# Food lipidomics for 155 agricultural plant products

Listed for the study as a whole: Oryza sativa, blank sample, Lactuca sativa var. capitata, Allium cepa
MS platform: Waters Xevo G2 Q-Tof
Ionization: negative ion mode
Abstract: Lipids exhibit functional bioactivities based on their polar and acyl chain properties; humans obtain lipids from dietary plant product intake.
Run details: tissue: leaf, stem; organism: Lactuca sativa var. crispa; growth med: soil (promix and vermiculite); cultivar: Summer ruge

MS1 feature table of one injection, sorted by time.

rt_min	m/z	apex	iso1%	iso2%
12.99	182.838	2.2e2	-	-
12.99	180.924	6.7e2	-	-
12.99	669.445	3.8e2	-	-
13.00	160.842	4.5e2	-	-
13.00	124.047	1.6e2	-	-
13.01	113.000	3.2e2	-	-
13.01	188.970	3.2e2	-	-
13.01	697.485	2.8e2	-	-
13.02	322.714	2.8e2	-	-
13.03	137.009	2.1e2	-	-
13.04	130.966	2.2e2	-	-
13.04	263.887	1.8e2	-	-
13.05	182.921	6.1e2	-	-
13.05	320.719	3.6e2	-	-
13.06	304.914	4.8e2	-	-
13.06	144.880	4.7e2	-	-
13.06	226.895	2.0e2	-	-
13.06	190.929	1.8e2	-	-
13.07	142.880	2.2e2	-	-
13.07	221.844	1.7e2	-	-
13.07	170.871	1.6e2	-	-
13.08	146.961	3.7e2	-	-
13.08	671.465	6.6e2	-	-
13.08	123.056	3.1e2	-	-
13.08	136.863	2.2e2	-	-
13.09	144.879	3.9e2	-	-
13.09	322.715	3.2e2	-	-
13.10	672.476	2.2e2	-	-
13.10	187.865	4.3e2	-	-
13.11	210.950	2.7e2	-	-
13.11	206.971	1.6e2	-	-
13.12	304.916	2.9e2	-	-
13.13	210.899	2.4e2	-	-
13.14	130.967	1.6e2	-	-
13.15	693.452	3.6e2	-	-
13.15	278.737	1.9e2	-	-
13.15	123.052	1.8e2	-	-
13.15	134.864	6.2e2	-	-
13.15	141.867	2.1e2	-	-
13.16	695.469	4.4e2	-	-
13.16	320.716	2.9e2	-	-
13.16	672.468	2.2e2	-	-
13.16	134.038	1.5e2	-	-
13.17	174.959	3.6e2	-	-
13.17	166.907	2.8e2	-	-
13.18	168.905	1.7e2	-	-
13.18	187.862	3.3e2	-	-
13.18	228.975	3.0e2	-	-
13.18	203.941	1.8e2	-	-
13.19	669.459	3.7e2	-	-
13.19	144.880	2.1e2	-	-
13.19	696.458	2.0e2	-	-
13.20	322.720	2.2e2	-	-
13.20	210.949	2.7e2	-	-
13.20	278.741	2.5e2	-	-
13.22	109.040	5.9e2	-	-
13.22	189.860	1.6e2	-	-
13.22	142.883	3.2e2	-	-
13.22	232.767	2.8e2	-	-
13.23	171.067	1.5e2	-	-
13.23	107.025	2.1e2	-	-
13.23	162.837	2.0e2	-	-
13.23	166.908	2.2e2	-	-
13.23	234.761	2.1e2	-	-
13.24	693.452	3.0e2	-	-
13.24	324.715	2.6e2	-	-
13.24	137.009	1.8e2	-	-
13.24	210.895	1.8e2	-	-
13.24	205.945	1.6e2	-	-
13.24	228.980	3.4e2	-	-
13.24	102.954	1.6e2	-	-
13.25	168.907	1.6e2	-	-
13.25	174.955	5.2e2	-	-
13.27	210.904	2.6e2	-	-
13.27	146.962	2.4e2	-	-
13.27	187.861	2.8e2	-	-
13.27	228.984	2.4e2	-	-
13.28	176.844	6.8e2	-	-
13.28	320.720	2.4e2	-	-
13.28	234.760	2.6e2	-	-
13.29	109.041	5.8e2	-	-
13.29	322.714	3.7e2	-	-
13.29	236.762	1.7e2	-	-
13.30	142.884	1.7e2	-	-
13.31	136.862	3.9e2	-	-
13.31	320.713	2.9e2	-	-
13.31	671.475	2.8e2	-	-
13.31	234.761	4.6e2	-	-
13.31	137.033	2.3e2	-	-
13.31	230.769	2.0e2	-	-
13.31	106.040	1.8e2	-	-
13.32	276.738	4.8e2	-	-
13.32	102.950	2.0e2	-	-
13.32	110.038	1.5e2	-	-
13.33	223.795	2.0e2	-	-
13.33	206.972	1.7e2	-	-
13.35	232.766	6.3e2	-	-
13.35	278.735	3.7e2	-	-
13.35	187.861	3.7e2	-	-
13.35	168.888	2.5e2	-	-
13.35	278.742	2.7e2	-	-
13.35	322.718	1.9e2	-	-
13.36	136.864	3.4e2	-	-
13.36	693.464	2.9e2	-	-
13.37	230.766	2.5e2	-	-
13.37	210.946	3.6e2	-	-
13.37	144.881	2.5e2	-	-
13.38	234.767	1.8e2	-	-
13.39	320.720	1.8e2	-	-
13.39	136.865	4.3e2	-	-
13.39	184.920	3.6e2	-	-
13.40	166.909	6.7e2	-	-
13.40	228.984	2.6e2	-	-
13.40	236.756	1.6e2	-	-
13.41	123.060	1.5e2	-	-
13.41	671.482	2.8e2	-	-
13.41	102.950	2.0e2	-	-
13.42	695.468	2.9e2	-	-
13.42	160.842	2.8e2	-	-
13.43	280.814	1.8e2	-	-
13.43	182.955	1.5e2	-	-
13.43	174.955	3.1e2	-	-
13.43	322.716	1.7e2	-	-
13.44	109.041	5.9e2	-	-
13.44	693.460	2.6e2	-	-
13.44	136.860	3.5e2	-	-
13.44	136.051	1.9e2	-	-
13.44	139.897	1.6e2	-	-
13.45	234.767	4.0e2	-	-
13.45	276.742	5.5e2	-	-
13.45	320.719	1.8e2	-	-
13.45	123.059	3.2e2	-	-
13.45	274.743	1.7e2	-	-
13.46	214.965	4.1e2	-	-
13.46	137.010	1.6e2	-	-
13.46	210.947	5.8e2	-	-
13.46	203.940	3.4e2	-	-
13.46	168.904	2.8e2	-	-
13.47	206.977	2.3e2	-	-
13.47	205.939	1.5e2	-	-
13.49	671.461	3.1e2	-	-
13.50	106.040	3.3e2	-	-
13.50	230.761	2.6e2	-	-
13.50	252.998	1.9e2	-	-
13.50	187.864	2.6e2	-	-
13.51	278.744	2.4e2	-	-
13.52	178.840	6.2e2	-	-
13.53	210.907	2.5e2	-	-
13.53	234.759	1.9e2	-	-
13.54	214.963	2.0e2	-	-
13.54	322.718	1.8e2	-	-
13.55	203.940	2.1e2	-	-
13.55	256.958	1.8e2	-	-
13.55	278.739	3.3e2	-	-
13.56	166.909	5.0e2	-	-
13.56	210.953	4.4e2	-	-
13.56	230.769	3.4e2	-	-
13.57	234.763	3.4e2	-	-
13.57	106.039	2.2e2	-	-
13.57	320.719	2.2e2	-	-
13.57	137.006	3.1e2	-	-
13.59	180.840	3.8e2	-	-
13.59	146.962	1.7e2	-	-
13.60	228.974	2.9e2	-	-
13.61	276.737	3.9e2	-	-
13.61	320.716	1.8e2	-	-
13.61	228.981	3.2e2	-	-
13.61	234.761	3.0e2	-	-
13.61	278.736	2.4e2	-	-
13.61	142.883	2.0e2	-	-
13.62	162.839	3.2e2	-	-
13.62	206.977	3.0e2	-	-
13.62	205.926	1.6e2	-	-
13.62	160.841	3.4e2	-	-
13.63	168.903	4.9e2	-	-
13.63	136.866	2.2e2	-	-
13.64	230.762	4.2e2	-	-
13.64	234.766	3.1e2	-	-
13.64	221.800	1.7e2	-	-
13.64	669.450	1.8e2	-	-
13.64	210.896	1.7e2	-	-
13.65	178.982	3.1e2	-	-
13.65	322.717	2.2e2	-	-
13.65	106.037	4.4e2	-	-
13.65	278.743	3.2e2	-	-
13.65	320.713	1.9e2	-	-
13.66	276.739	2.5e2	-	-
13.66	230.768	2.1e2	-	-
13.66	203.940	2.6e2	-	-
13.66	205.941	2.2e2	-	-
13.67	671.470	2.3e2	-	-
13.67	234.762	3.6e2	-	-
13.67	168.907	2.7e2	-	-
13.68	695.454	3.6e2	-	-
13.68	671.459	2.3e2	-	-
13.68	180.840	4.6e2	-	-
13.68	136.867	1.7e2	-	-
13.69	162.843	2.3e2	-	-
13.69	174.956	2.1e2	-	-
13.69	210.944	6.3e2	-	-
13.69	206.974	2.4e2	-	-
13.70	125.901	1.7e2	-	-
13.70	230.765	1.7e2	-	-
13.70	144.880	1.5e2	-	-
13.71	178.976	1.8e2	-	-
13.71	160.842	2.7e2	-	-
13.72	276.745	1.8e2	-	-
13.72	141.869	3.0e2	-	-
13.72	219.842	2.2e2	-	-
13.73	142.879	1.7e2	-	-
13.73	187.861	3.3e2	-	-
13.73	278.735	1.9e2	-	-
13.74	232.761	4.3e2	-	-
13.74	671.478	3.0e2	-	-
13.74	168.892	2.2e2	-	-
13.75	146.968	1.9e2	-	-
13.75	210.904	1.7e2	-	-
13.75	106.044	1.9e2	-	-
13.76	210.948	4.2e2	-	-
13.76	341.044	2.5e2	-	-
13.76	274.742	1.9e2	-	-
13.76	123.058	1.6e2	-	-
13.77	144.882	2.1e2	-	-
13.78	134.037	2.3e2	-	-
13.78	230.770	2.3e2	-	-
13.78	187.866	2.2e2	-	-
13.78	180.843	5.4e2	-	-
13.78	205.940	2.0e2	-	-
13.79	189.859	4.3e2	-	-
13.79	206.971	2.8e2	-	-
13.79	124.052	1.6e2	-	-
13.79	132.865	6.3e2	-	-
13.79	232.764	3.6e2	-	-
13.80	142.884	2.2e2	-	-
13.81	189.862	2.3e2	-	-
13.81	187.860	2.9e2	-	-
13.81	228.980	2.2e2	-	-
13.81	141.872	1.8e2	-	-
13.82	212.889	5.5e2	-	-
13.82	166.907	3.4e2	-	-
13.83	693.443	3.3e2	-	-
13.83	203.940	2.7e2	-	-
13.83	136.865	2.6e2	-	-
13.83	123.904	1.5e2	-	-
13.85	106.041	2.0e2	-	-
13.85	206.974	3.0e2	-	-
13.85	146.965	1.6e2	-	-
13.86	695.465	2.4e2	-	-
13.86	136.050	1.9e2	-	-
13.87	184.918	3.2e2	-	-
13.87	256.952	1.6e2	-	-
13.87	299.001	2.1e2	-	-
13.88	168.907	2.8e2	-	-
13.88	141.868	1.6e2	-	-
13.89	137.015	2.5e2	-	-
13.89	178.978	3.4e2	-	-
13.90	256.957	1.9e2	-	-
13.90	214.964	1.5e2	-	-
13.92	141.866	3.2e2	-	-
13.92	197.808	2.1e2	-	-
13.92	212.892	1.7e2	-	-
13.92	162.838	2.5e2	-	-
13.92	178.982	2.4e2	-	-
13.92	234.763	2.4e2	-	-
13.93	184.923	2.1e2	-	-
13.93	693.431	1.9e2	-	-
13.94	182.925	5.9e2	-	-
13.94	134.037	2.2e2	-	-
13.94	670.461	1.6e2	-	-
13.95	322.714	3.2e2	-	-
13.95	232.760	2.4e2	-	-
13.95	123.055	2.4e2	-	-
13.95	160.839	5.1e2	-	-
13.95	187.860	2.5e2	-	-
13.95	276.733	2.2e2	-	-
13.96	219.850	1.7e2	-	-
13.96	228.980	2.9e2	-	-
13.96	341.054	2.0e2	-	-
13.97	187.863	4.1e2	-	-
13.97	182.922	6.7e2	-	-
13.97	109.041	6.5e2	-	-
13.97	206.969	1.9e2	-	-
13.97	166.916	1.6e2	-	-
13.97	234.760	1.5e2	-	-
13.98	178.979	3.0e2	-	-
13.98	232.762	3.2e2	-	-
13.98	102.947	2.1e2	-	-
13.98	168.907	1.5e2	-	-
13.99	278.740	2.6e2	-	-
13.99	136.865	3.2e2	-	-
13.99	695.468	2.3e2	-	-
13.99	184.923	2.0e2	-	-
14.00	189.856	6.8e2	-	-
14.00	206.973	2.4e2	-	-
14.00	210.953	4.4e2	-	-
14.00	106.039	1.7e2	-	-
14.01	174.958	2.8e2	-	-
14.01	137.010	2.1e2	-	-
14.01	124.051	1.9e2	-	-
14.01	210.949	4.0e2	-	-
14.02	695.459	1.9e2	-	-
14.03	166.907	2.5e2	-	-
14.03	230.982	2.0e2	-	-
14.03	322.713	2.7e2	-	-
14.04	232.768	3.3e2	-	-
14.05	318.723	2.6e2	-	-
14.05	320.721	2.5e2	-	-
14.05	228.977	2.0e2	-	-
14.05	184.918	2.2e2	-	-
14.06	219.849	1.8e2	-	-
14.06	144.880	1.8e2	-	-
14.07	341.048	4.7e2	-	-
14.07	187.860	3.8e2	-	-
14.07	206.976	2.4e2	-	-
14.07	234.759	1.9e2	-	-
14.07	210.949	4.2e2	-	-
14.07	212.901	2.2e2	-	-
14.08	180.840	5.8e2	-	-
14.08	205.936	3.7e2	-	-
14.08	124.052	2.4e2	-	-
14.08	168.907	1.8e2	-	-
14.08	324.713	1.7e2	-	-
14.08	180.844	3.2e2	-	-
14.08	136.863	2.8e2	-	-
14.08	320.716	1.6e2	-	-
14.09	106.037	3.1e2	-	-
14.09	278.741	1.9e2	-	-
14.09	276.742	2.5e2	-	-
14.10	168.889	1.6e2	-	-
14.10	174.958	2.9e2	-	-
14.10	695.470	1.7e2	-	-
14.11	189.860	3.5e2	-	-
14.11	206.970	2.7e2	-	-
14.12	693.455	2.0e2	-	-
14.12	123.060	1.6e2	-	-
14.13	278.739	2.2e2	-	-
14.14	322.716	2.1e2	-	-
14.14	146.941	1.7e2	-	-
14.14	166.905	1.6e2	-	-
14.15	168.903	2.7e2	-	-
14.15	228.982	2.3e2	-	-
14.15	221.836	1.8e2	-	-
14.15	210.897	1.6e2	-	-
14.16	274.743	1.9e2	-	-
14.16	164.836	1.9e2	-	-
14.16	320.723	2.0e2	-	-
14.17	127.053	1.9e2	-	-
14.17	671.458	2.3e2	-	-
14.17	141.867	4.4e2	-	-
14.18	160.841	2.9e2	-	-
14.18	146.965	2.0e2	-	-
14.18	232.762	3.5e2	-	-
14.18	134.989	2.1e2	-	-
14.19	180.838	4.9e2	-	-
14.20	180.842	5.2e2	-	-
14.20	278.747	2.3e2	-	-
14.20	182.924	6.2e2	-	-
14.20	206.977	2.3e2	-	-
14.21	136.864	2.7e2	-	-
14.21	168.885	3.2e2	-	-
14.21	322.724	1.8e2	-	-
14.22	174.955	2.1e2	-	-
14.22	693.445	1.9e2	-	-
14.22	189.857	3.2e2	-	-
14.22	137.007	1.9e2	-	-
14.23	182.920	5.3e2	-	-
14.23	219.847	2.4e2	-	-
14.23	187.862	4.8e2	-	-
14.23	134.862	4.8e2	-	-
14.23	130.042	3.0e2	-	-
14.23	324.711	1.7e2	-	-
14.24	256.954	1.8e2	-	-
14.24	203.940	1.7e2	-	-
14.24	180.842	5.1e2	-	-
14.24	142.882	1.9e2	-	-
14.25	162.985	1.5e2	-	-
14.25	322.713	3.6e2	-	-
14.25	166.910	2.5e2	-	-
14.26	162.840	3.3e2	-	-
14.26	695.469	2.2e2	-	-
14.26	278.741	2.5e2	-	-
14.26	136.861	3.5e2	-	-
14.27	210.951	5.4e2	-	-
14.27	187.858	2.7e2	-	-
14.27	141.870	2.5e2	-	-
14.28	136.052	1.7e2	-	-
14.28	320.716	3.9e2	-	-
14.30	178.976	3.7e2	-	-
14.30	141.868	3.5e2	-	-
14.30	144.881	2.1e2	-	-
14.30	232.767	2.8e2	-	-
14.30	693.462	2.0e2	-	-
14.32	180.838	4.1e2	-	-
14.32	106.042	2.5e2	-	-
14.33	187.869	3.1e2	-	-
14.33	671.471	2.4e2	-	-
14.33	123.058	1.6e2	-	-
14.34	206.970	3.1e2	-	-
14.34	137.009	2.7e2	-	-
14.34	132.868	7.1e2	-	-
